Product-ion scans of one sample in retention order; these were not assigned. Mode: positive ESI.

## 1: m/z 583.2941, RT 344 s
(139.067,32)
(167.108,35)
(273.057,33)
(281.204,34)
(378.154,35)
(434.235,32)
(451.255,32)
(462.185,32)
(470.238,37)
(492.246,36)
(496.235,84)
(499.154,46)
(510.263,50)
(511.267,58)
(525.368,36)
(527.917,41)
(565.282,65)
(565.440,34)
(580.311,33)
(581.274,57)
(581.365,336)
(583.291,999)

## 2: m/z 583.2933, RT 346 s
(119.080,46)
(239.004,55)
(241.117,54)
(269.164,50)
(371.160,83)
(371.258,60)
(435.241,72)
(436.242,47)
(451.259,49)
(489.494,47)
(491.279,68)
(492.251,82)
(494.257,65)
(495.253,51)
(503.119,54)
(509.262,76)
(510.257,128)
(511.270,65)
(565.286,127)
(566.282,50)
(581.363,467)
(583.287,999)

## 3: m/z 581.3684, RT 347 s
(199.002,49)
(231.105,49)
(257.142,54)
(277.210,50)
(331.173,50)
(362.797,65)
(375.199,77)
(425.213,53)
(427.898,50)
(492.253,70)
(495.236,81)
(505.783,51)
(509.222,50)
(509.278,67)
(510.237,46)
(518.194,57)
(524.283,49)
(534.324,49)
(562.260,49)
(565.278,62)
(578.132,50)
(581.364,999)

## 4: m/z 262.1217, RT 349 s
(134.976,679)
(152.942,905)
(155.145,716)
(188.086,999)
(193.994,829)
(195.135,792)
(197.979,698)
(222.182,698)
(223.877,811)
(241.033,792)
(243.176,698)
(246.212,754)

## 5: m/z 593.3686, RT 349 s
(128.950,190)
(172.068,190)
(215.082,194)
(365.149,228)
(365.231,207)
(375.195,228)
(421.183,194)
(441.211,202)
(470.350,211)
(479.236,207)
(495.237,725)
(504.155,245)
(509.236,337)
(511.614,232)
(524.237,282)
(553.241,350)
(554.245,253)
(567.268,198)
(582.241,670)
(583.286,337)
(591.406,341)
(593.360,999)

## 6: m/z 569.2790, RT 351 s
(154.944,42)
(158.966,48)
(226.952,40)
(375.365,43)
(451.233,44)
(452.202,40)
(465.256,73)
(478.244,60)
(494.224,54)
(501.117,57)
(522.233,50)
(525.264,71)
(527.269,47)
(537.243,78)
(540.289,43)
(546.483,44)
(547.344,41)
(554.249,83)
(555.233,54)
(566.405,62)
(567.435,41)
(569.274,999)

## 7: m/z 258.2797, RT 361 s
(107.120,78)
(109.098,87)
(117.082,72)
(137.093,70)
(139.109,85)
(144.054,76)
(167.138,67)
(176.995,69)
(179.000,80)
(179.069,67)
(183.210,80)
(189.130,115)
(197.970,91)
(198.040,91)
(214.913,89)
(215.947,74)
(239.140,80)
(240.067,82)
(240.271,74)
(256.260,239)
(256.299,322)
(258.279,999)

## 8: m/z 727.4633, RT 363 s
(144.085,19)
(244.173,15)
(247.206,13)
(302.176,13)
(393.691,15)
(427.120,12)
(429.245,12)
(441.152,12)
(500.867,12)
(544.298,13)
(592.006,11)
(626.414,12)
(649.932,14)
(702.441,13)
(711.262,16)
(711.347,13)
(712.196,12)
(713.471,12)
(724.463,13)
(724.503,21)
(725.829,12)
(727.460,999)

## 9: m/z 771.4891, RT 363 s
(132.986,22)
(216.096,24)
(226.948,37)
(259.115,24)
(431.177,28)
(439.261,25)
(517.347,24)
(520.784,24)
(634.860,31)
(647.803,24)
(676.366,22)
(686.388,26)
(713.445,24)
(721.944,28)
(726.287,22)
(727.166,24)
(733.406,24)
(733.492,22)
(751.496,23)
(767.545,37)
(768.528,28)
(771.486,999)

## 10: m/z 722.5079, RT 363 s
(115.071,211)
(125.097,216)
(127.041,276)
(233.155,206)
(247.199,286)
(248.214,201)
(259.134,221)
(261.124,251)
(291.231,281)
(329.186,221)
(386.842,206)
(469.182,281)
(489.107,241)
(588.457,216)
(599.424,211)
(626.150,206)
(626.852,281)
(656.734,266)
(662.325,221)
(663.263,221)
(689.666,216)
(722.501,999)

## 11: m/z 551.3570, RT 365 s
(121.109,45)
(140.081,45)
(151.109,48)
(171.063,39)
(186.091,41)
(199.099,88)
(215.126,51)
(227.122,43)
(231.962,42)
(287.146,42)
(303.135,41)
(383.148,42)
(385.762,58)
(417.147,45)
(421.246,54)
(422.060,40)
(443.509,44)
(465.237,44)
(481.243,44)
(527.583,45)
(549.341,69)
(551.355,999)

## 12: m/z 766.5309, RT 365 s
(127.146,240)
(147.077,462)
(158.965,268)
(176.030,274)
(199.098,308)
(207.104,263)
(226.959,297)
(248.221,314)
(249.206,240)
(255.154,245)
(292.235,245)
(381.307,308)
(425.325,240)
(515.335,297)
(526.107,240)
(629.716,263)
(638.441,291)
(665.166,297)
(697.260,308)
(748.238,274)
(749.505,445)
(766.527,999)

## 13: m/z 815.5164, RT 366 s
(188.009,15)
(244.015,14)
(347.143,16)
(347.863,19)
(384.067,19)
(386.822,15)
(391.226,14)
(407.312,15)
(420.217,14)
(484.036,14)
(500.204,18)
(543.152,14)
(543.894,15)
(657.708,17)
(706.407,15)
(707.083,16)
(729.413,27)
(756.798,16)
(775.323,18)
(798.919,17)
(813.549,14)
(815.511,999)

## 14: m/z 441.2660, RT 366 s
(105.074,75)
(185.090,80)
(189.092,77)
(190.932,68)
(214.123,94)
(214.915,69)
(247.202,94)
(292.227,78)
(299.153,78)
(313.169,78)
(317.300,69)
(332.299,77)
(345.196,105)
(361.211,68)
(367.200,68)
(371.162,73)
(372.167,134)
(373.159,78)
(438.250,224)
(439.242,85)
(439.732,68)
(441.264,999)

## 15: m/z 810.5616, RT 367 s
(104.056,270)
(155.113,241)
(179.122,316)
(200.924,247)
(220.932,241)
(291.229,247)
(306.074,253)
(321.136,270)
(350.179,321)
(362.941,253)
(387.233,264)
(390.200,321)
(466.960,270)
(468.294,276)
(503.150,316)
(511.358,310)
(597.107,310)
(658.790,385)
(728.799,264)
(749.882,327)
(790.312,276)
(810.559,999)

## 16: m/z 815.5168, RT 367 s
(144.054,11)
(215.093,14)
(226.949,21)
(273.179,12)
(314.187,10)
(320.883,10)
(405.222,12)
(551.304,11)
(567.302,11)
(635.371,11)
(635.512,12)
(643.403,11)
(679.631,12)
(683.418,21)
(690.732,12)
(703.660,10)
(736.600,12)
(748.580,14)
(749.217,11)
(812.557,18)
(813.503,14)
(815.510,999)

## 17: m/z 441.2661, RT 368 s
(127.151,71)
(174.050,44)
(199.095,42)
(210.177,50)
(211.151,42)
(256.918,47)
(262.099,44)
(263.186,43)
(328.854,44)
(332.890,61)
(350.213,50)
(367.204,67)
(367.708,51)
(408.075,45)
(417.220,55)
(430.268,42)
(430.776,55)
(432.124,43)
(438.664,47)
(438.755,80)
(439.265,105)
(441.265,999)

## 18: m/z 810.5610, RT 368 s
(97.029,122)
(105.065,134)
(147.081,145)
(158.966,147)
(161.127,128)
(173.090,117)
(217.124,145)
(247.205,167)
(291.233,225)
(292.240,122)
(322.225,142)
(353.229,125)
(355.923,134)
(523.303,139)
(565.360,120)
(626.687,159)
(640.322,156)
(677.308,156)
(747.693,122)
(771.643,125)
(808.580,142)
(810.555,999)

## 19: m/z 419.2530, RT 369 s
(133.085,38)
(140.066,35)
(149.024,44)
(167.097,31)
(168.089,29)
(181.989,28)
(216.090,30)
(227.206,33)
(289.189,34)
(321.127,29)
(328.179,34)
(342.111,31)
(363.113,31)
(394.232,38)
(401.225,27)
(403.373,37)
(407.693,34)
(416.248,73)
(416.742,126)
(417.198,33)
(417.749,27)
(419.250,999)

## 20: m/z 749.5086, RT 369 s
(131.065,167)
(133.087,182)
(134.090,111)
(147.087,109)
(177.109,141)
(205.116,120)
(221.139,199)
(222.141,118)
(226.950,188)
(235.138,116)
(247.204,287)
(251.167,107)
(291.232,150)
(292.240,126)
(333.206,122)
(335.266,154)
(409.145,113)
(662.340,113)
(669.288,124)
(683.436,424)
(684.437,154)
(749.503,999)

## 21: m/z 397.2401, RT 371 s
(121.063,23)
(123.039,24)
(152.062,28)
(160.057,26)
(169.079,34)
(200.101,33)
(205.101,23)
(232.092,23)
(246.883,25)
(251.884,34)
(257.148,25)
(277.110,36)
(301.150,25)
(321.117,27)
(357.152,28)
(365.144,27)
(388.209,33)
(394.221,76)
(394.731,96)
(395.230,62)
(395.730,24)
(397.237,999)

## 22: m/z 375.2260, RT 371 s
(68.994,47)
(100.991,47)
(115.961,58)
(139.055,58)
(141.052,51)
(170.092,64)
(196.085,48)
(202.168,68)
(213.901,48)
(220.929,56)
(278.879,48)
(287.979,60)
(295.225,48)
(305.155,99)
(313.204,52)
(331.175,48)
(355.255,67)
(372.211,157)
(372.720,87)
(373.215,100)
(373.716,57)
(375.225,999)

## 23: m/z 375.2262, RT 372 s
(102.090,50)
(125.928,52)
(152.057,57)
(191.185,52)
(218.099,54)
(231.068,65)
(233.071,55)
(283.257,55)
(285.885,53)
(291.122,52)
(292.141,51)
(297.191,50)
(313.165,51)
(351.204,61)
(365.718,57)
(372.214,321)
(372.717,128)
(372.905,58)
(373.166,60)
(373.221,120)
(373.716,69)
(375.223,999)

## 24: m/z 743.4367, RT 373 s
(121.065,68)
(142.938,73)
(181.118,71)
(188.124,102)
(226.951,66)
(350.172,65)
(467.097,86)
(479.276,63)
(525.254,66)
(564.645,89)
(590.772,63)
(652.822,87)
(664.878,66)
(671.236,71)
(683.757,65)
(699.385,149)
(700.403,145)
(720.244,68)
(727.327,70)
(739.463,63)
(741.421,91)
(743.435,999)

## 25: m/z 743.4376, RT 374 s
(234.085,117)
(259.075,112)
(317.158,95)
(349.174,99)
(428.293,93)
(440.250,95)
(539.318,88)
(552.753,86)
(583.317,86)
(637.847,88)
(656.371,95)
(682.992,88)
(683.429,91)
(690.298,132)
(694.871,99)
(699.397,246)
(701.075,86)
(706.519,93)
(721.328,95)
(740.430,99)
(741.466,84)
(743.430,999)

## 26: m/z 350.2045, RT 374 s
(145.021,66)
(154.083,62)
(160.056,66)
(161.068,72)
(166.067,62)
(189.078,53)
(205.087,66)
(209.935,57)
(220.935,72)
(227.098,65)
(233.067,64)
(240.110,69)
(251.079,48)
(262.157,73)
(279.185,55)
(308.971,56)
(316.977,62)
(322.114,52)
(328.689,69)
(330.266,60)
(332.164,60)
(350.203,999)

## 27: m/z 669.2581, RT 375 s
(490.191,63)
(511.240,52)
(518.189,62)
(521.216,52)
(523.237,53)
(534.217,55)
(539.227,199)
(552.219,59)
(553.245,277)
(554.247,176)
(555.256,92)
(565.238,111)
(566.252,55)
(567.221,288)
(568.228,100)
(569.229,93)
(582.244,434)
(583.247,213)
(594.215,61)
(609.229,82)
(667.245,146)
(669.256,999)

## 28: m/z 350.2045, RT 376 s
(145.013,62)
(152.057,83)
(152.101,62)
(174.070,91)
(179.138,70)
(197.920,70)
(199.002,65)
(205.098,81)
(218.102,92)
(219.102,105)
(235.134,62)
(236.066,84)
(240.116,96)
(251.086,70)
(259.082,71)
(265.072,65)
(271.310,62)
(303.229,96)
(311.193,78)
(313.056,79)
(348.195,70)
(350.200,999)

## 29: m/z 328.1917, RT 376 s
(121.069,67)
(123.039,46)
(140.111,52)
(145.015,57)
(161.071,58)
(163.149,48)
(175.076,77)
(177.019,49)
(189.018,55)
(214.015,43)
(226.915,40)
(233.070,83)
(244.933,49)
(259.093,52)
(260.070,40)
(260.125,48)
(277.098,175)
(278.109,53)
(283.146,56)
(294.292,45)
(308.256,40)
(328.191,999)

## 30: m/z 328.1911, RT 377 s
(89.061,52)
(139.048,57)
(142.891,54)
(158.991,59)
(160.052,63)
(160.137,52)
(162.062,54)
(189.038,55)
(196.082,55)
(215.061,47)
(233.069,57)
(234.061,49)
(265.069,56)
(269.128,52)
(281.107,49)
(285.278,63)
(286.175,64)
(286.292,50)
(298.358,46)
(305.103,60)
(306.178,48)
(328.190,999)

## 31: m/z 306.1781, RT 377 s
(116.031,109)
(135.090,63)
(139.060,61)
(145.013,58)
(150.058,63)
(158.999,74)
(187.039,66)
(189.045,66)
(194.044,57)
(197.086,60)
(217.080,88)
(233.065,108)
(236.084,71)
(251.079,75)
(260.089,63)
(265.085,77)
(277.088,195)
(277.144,97)
(278.095,61)
(292.067,66)
(304.106,66)
(306.177,999)

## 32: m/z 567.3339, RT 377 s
(177.112,72)
(191.805,69)
(193.106,78)
(240.947,71)
(243.105,122)
(284.853,83)
(306.175,85)
(324.906,74)
(327.192,72)
(330.165,76)
(438.435,74)
(465.254,74)
(472.252,81)
(473.199,72)
(500.444,72)
(518.307,79)
(523.294,76)
(550.226,101)
(550.351,76)
(564.354,95)
(565.233,106)
(567.328,999)

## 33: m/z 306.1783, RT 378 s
(130.044,40)
(131.056,41)
(147.055,46)
(150.141,44)
(160.054,38)
(161.066,43)
(163.027,39)
(172.933,34)
(176.059,41)
(182.075,34)
(189.040,32)
(189.133,30)
(203.063,34)
(205.911,36)
(207.053,51)
(212.242,37)
(230.956,34)
(277.097,65)
(285.357,48)
(303.118,31)
(303.152,37)
(306.176,999)

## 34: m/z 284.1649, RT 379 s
(105.074,92)
(107.970,67)
(140.918,84)
(149.099,75)
(151.983,103)
(161.061,77)
(163.032,75)
(171.036,78)
(191.051,82)
(195.138,82)
(206.089,101)
(207.061,80)
(218.913,67)
(233.071,153)
(239.146,86)
(251.076,75)
(252.206,77)
(264.172,84)
(265.091,86)
(265.266,88)
(277.100,73)
(284.163,999)

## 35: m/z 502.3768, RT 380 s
(76.093,133)
(93.069,136)
(121.065,142)
(164.093,165)
(177.115,619)
(209.123,128)
(221.142,227)
(247.206,219)
(253.139,145)
(271.155,196)
(291.234,250)
(307.179,136)
(359.204,596)
(361.207,128)
(381.180,142)
(409.814,131)
(422.141,128)
(441.317,142)
(485.349,999)
(486.348,474)
(500.385,227)
(502.378,360)

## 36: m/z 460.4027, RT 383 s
(134.094,140)
(148.112,140)
(156.075,133)
(171.074,155)
(215.091,149)
(231.074,136)
(306.955,162)
(315.180,216)
(316.180,244)
(337.162,247)
(338.165,136)
(364.839,159)
(375.206,162)
(377.189,231)
(379.176,143)
(384.133,149)
(404.148,146)
(430.202,133)
(437.718,174)
(441.318,193)
(458.345,250)
(460.398,999)

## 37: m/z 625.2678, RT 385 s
(159.044,42)
(226.942,51)
(288.925,70)
(343.106,42)
(350.887,42)
(424.897,68)
(479.201,59)
(488.873,57)
(492.864,50)
(549.823,59)
(563.232,46)
(566.252,193)
(567.255,71)
(574.291,44)
(581.333,58)
(589.244,46)
(589.809,44)
(601.067,45)
(607.239,63)
(623.314,59)
(623.388,53)
(625.264,999)

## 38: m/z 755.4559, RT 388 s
(95.053,53)
(126.067,54)
(262.921,53)
(279.191,61)
(301.143,51)
(350.901,66)
(362.036,50)
(364.163,48)
(385.176,54)
(426.084,50)
(516.374,57)
(570.430,63)
(584.856,53)
(612.386,56)
(617.840,55)
(685.435,89)
(686.789,68)
(706.423,90)
(739.676,62)
(742.927,67)
(744.822,61)
(755.453,999)

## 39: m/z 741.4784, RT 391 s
(144.934,75)
(184.103,79)
(187.009,83)
(213.113,75)
(226.950,87)
(264.136,101)
(363.138,79)
(401.185,107)
(405.125,103)
(436.294,79)
(473.905,81)
(576.568,83)
(616.070,103)
(659.066,77)
(668.459,79)
(679.781,75)
(727.327,83)
(737.495,83)
(738.204,111)
(739.203,178)
(739.286,115)
(741.475,999)

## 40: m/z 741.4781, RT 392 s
(218.007,55)
(221.169,41)
(226.957,57)
(229.049,42)
(319.216,44)
(331.164,47)
(333.176,41)
(360.228,42)
(436.245,42)
(463.212,44)
(525.012,49)
(552.280,47)
(578.864,43)
(581.280,48)
(657.151,43)
(692.417,46)
(699.389,45)
(737.203,66)
(738.204,96)
(739.192,203)
(739.426,75)
(741.475,999)

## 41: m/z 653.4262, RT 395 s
(144.104,66)
(155.088,78)
(183.105,68)
(237.076,68)
(251.085,62)
(302.941,57)
(303.149,53)
(318.158,53)
(444.213,56)
(450.097,61)
(450.232,56)
(503.869,61)
(529.751,52)
(540.724,59)
(553.240,52)
(555.318,88)
(583.138,57)
(635.757,62)
(649.429,60)
(651.231,90)
(651.407,88)
(653.424,999)

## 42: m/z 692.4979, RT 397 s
(131.083,634)
(165.084,505)
(213.113,601)
(220.947,505)
(221.163,569)
(226.945,440)
(261.221,473)
(274.143,505)
(275.199,935)
(302.134,473)
(305.240,440)
(383.272,440)
(387.817,526)
(415.048,537)
(477.286,473)
(517.225,440)
(523.358,430)
(558.904,440)
(620.435,505)
(623.408,483)
(659.858,548)
(692.496,999)

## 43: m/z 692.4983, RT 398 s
(163.115,274)
(174.010,238)
(223.076,233)
(226.942,264)
(237.155,238)
(261.219,424)
(288.924,290)
(305.249,223)
(331.160,285)
(372.766,264)
(400.966,326)
(418.395,223)
(421.225,228)
(508.180,228)
(535.350,243)
(554.849,233)
(624.089,233)
(632.214,259)
(660.374,368)
(676.454,243)
(684.787,223)
(692.497,999)

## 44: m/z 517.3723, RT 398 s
(158.968,93)
(183.137,89)
(233.297,103)
(303.100,91)
(312.859,124)
(315.137,75)
(319.199,93)
(320.840,85)
(335.120,75)
(362.342,83)
(369.136,122)
(379.145,77)
(428.173,79)
(475.157,85)
(514.359,75)
(514.774,81)
(515.294,79)
(517.369,999)

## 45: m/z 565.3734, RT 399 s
(210.108,33)
(215.131,31)
(240.107,30)
(295.231,31)
(300.221,35)
(406.890,30)
(408.216,45)
(421.252,50)
(451.199,31)
(465.221,30)
(479.228,39)
(480.491,33)
(494.264,37)
(522.225,33)
(531.296,30)
(546.333,29)
(550.888,31)
(562.385,30)
(562.433,30)
(563.189,29)
(563.357,34)
(565.370,999)

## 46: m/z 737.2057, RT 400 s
(133.087,489)
(142.938,999)
(144.099,510)
(147.084,554)
(184.076,749)
(215.102,445)
(273.142,489)
(297.191,521)
(305.242,467)
(333.162,554)
(349.168,760)
(429.126,510)
(430.127,608)
(440.287,597)
(485.215,445)
(545.287,738)
(625.970,586)
(628.442,467)
(659.247,695)
(717.106,445)
(734.548,543)
(735.498,500)

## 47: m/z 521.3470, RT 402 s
(165.081,50)
(218.087,58)
(226.948,53)
(250.171,44)
(282.206,53)
(306.879,71)
(323.226,51)
(324.229,51)
(328.810,48)
(334.861,61)
(381.194,64)
(382.271,55)
(397.840,44)
(405.133,55)
(434.858,50)
(454.919,44)
(489.490,45)
(494.217,47)
(498.989,58)
(519.245,50)
(519.324,47)
(521.344,999)

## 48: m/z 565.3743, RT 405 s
(127.044,9)
(203.139,10)
(289.152,9)
(315.045,10)
(320.975,10)
(397.915,9)
(421.229,15)
(422.247,17)
(464.558,9)
(465.219,13)
(479.238,10)
(481.264,12)
(494.266,11)
(495.276,9)
(504.244,10)
(544.386,11)
(546.342,9)
(549.827,11)
(562.429,13)
(563.123,11)
(563.347,18)
(565.370,999)

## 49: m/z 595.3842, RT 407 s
(105.071,82)
(128.959,61)
(129.989,82)
(148.929,60)
(155.068,58)
(193.122,57)
(214.154,64)
(243.940,64)
(251.085,57)
(301.225,73)
(313.182,60)
(332.919,71)
(359.982,66)
(365.162,76)
(388.243,64)
(435.767,64)
(499.304,66)
(511.294,58)
(537.013,61)
(564.413,66)
(573.313,83)
(595.379,999)

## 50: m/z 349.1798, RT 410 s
(111.115,46)
(122.057,46)
(155.832,55)
(220.087,71)
(220.146,44)
(221.213,44)
(253.218,42)
(264.097,45)
(266.984,53)
(281.928,45)
(291.118,51)
(301.163,47)
(303.201,53)
(306.168,51)
(309.212,50)
(324.107,52)
(329.172,52)
(336.071,52)
(346.354,43)
(347.167,108)
(347.219,42)
(349.177,999)

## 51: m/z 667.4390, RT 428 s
(145.102,112)
(149.085,98)
(157.122,108)
(158.964,118)
(177.088,112)
(200.110,98)
(226.948,156)
(278.218,130)
(288.912,104)
(340.152,92)
(349.305,100)
(414.290,96)
(440.747,114)
(463.808,92)
(494.354,114)
(562.940,104)
(582.256,140)
(634.158,100)
(659.879,94)
(664.464,152)
(665.398,190)
(667.433,999)

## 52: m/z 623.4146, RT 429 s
(93.070,66)
(177.128,64)
(184.100,64)
(206.120,70)
(215.088,77)
(226.957,66)
(275.195,72)
(288.918,83)
(333.241,66)
(346.228,64)
(401.921,72)
(420.899,82)
(493.142,64)
(511.276,64)
(561.759,67)
(566.263,100)
(566.453,74)
(577.128,69)
(609.356,74)
(619.276,69)
(621.384,106)
(623.410,999)

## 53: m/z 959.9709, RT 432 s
(46.007,84)
(156.103,98)
(226.948,193)
(244.164,94)
(257.253,86)
(288.927,98)
(400.281,92)
(623.324,90)
(635.474,98)
(678.360,88)
(703.354,90)
(826.852,96)
(853.701,98)
(879.821,88)
(890.771,92)
(890.973,126)
(896.202,109)
(901.507,103)
(957.204,92)
(957.462,88)
(958.448,105)
(959.966,999)

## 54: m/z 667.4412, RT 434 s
(135.085,38)
(207.142,28)
(265.964,31)
(277.140,29)
(325.061,28)
(425.358,31)
(447.184,33)
(478.840,28)
(526.601,31)
(558.435,30)
(565.389,30)
(567.400,32)
(589.208,34)
(597.290,46)
(620.039,28)
(622.564,40)
(624.766,29)
(659.828,31)
(663.491,28)
(664.452,41)
(665.460,34)
(667.438,999)

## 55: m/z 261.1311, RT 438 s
(95.092,54)
(113.968,62)
(140.958,60)
(145.023,57)
(149.056,84)
(151.077,67)
(165.025,67)
(180.988,77)
(192.978,56)
(201.128,76)
(222.180,60)
(237.941,67)
(241.280,70)
(259.086,218)
(259.115,88)
(259.162,60)
(259.279,101)
(261.129,999)

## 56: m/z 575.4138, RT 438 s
(133.096,251)
(157.070,271)
(208.933,265)
(230.041,298)
(243.120,245)
(245.195,278)
(275.242,265)
(305.169,278)
(305.910,245)
(315.144,278)
(363.017,251)
(408.284,304)
(460.830,265)
(462.797,265)
(470.191,278)
(498.243,251)
(558.853,258)
(559.432,265)
(564.395,251)
(566.278,304)
(572.352,284)
(575.407,999)

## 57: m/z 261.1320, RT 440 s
(122.105,55)
(165.957,78)
(178.947,66)
(194.977,55)
(202.040,76)
(213.006,60)
(214.093,58)
(214.880,52)
(215.047,58)
(227.209,76)
(258.281,54)
(259.074,103)
(259.116,54)
(259.204,67)
(259.279,160)
(261.132,999)

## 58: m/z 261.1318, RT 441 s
(124.119,59)
(135.050,56)
(154.066,62)
(177.942,63)
(184.025,62)
(195.072,60)
(197.984,59)
(198.910,54)
(204.928,62)
(219.120,68)
(221.939,65)
(222.966,59)
(229.896,68)
(232.086,72)
(242.119,59)
(243.170,60)
(258.279,112)
(259.047,54)
(259.086,75)
(259.118,59)
(259.284,101)
(261.131,999)

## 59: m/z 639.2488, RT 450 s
(120.084,88)
(226.952,74)
(312.046,80)
(415.166,74)
(424.906,81)
(430.917,76)
(456.304,86)
(461.326,83)
(465.200,83)
(475.219,76)
(493.226,81)
(509.231,126)
(552.235,240)
(553.248,135)
(565.232,74)
(572.019,81)
(579.222,97)
(611.313,80)
(629.281,74)
(633.367,83)
(637.357,130)
(639.243,999)

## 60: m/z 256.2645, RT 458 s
(109.096,85)
(213.104,87)
(214.114,84)
(214.910,80)
(215.035,80)
(215.914,80)
(237.146,72)
(256.262,999)

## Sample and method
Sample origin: Cyanobacteria
Acquired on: maXis
Preparation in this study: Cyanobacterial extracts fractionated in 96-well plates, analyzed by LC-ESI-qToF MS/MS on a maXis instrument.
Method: LC-ESI-qToF MS/MS, maXis
Data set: Cyanobacteria
Repository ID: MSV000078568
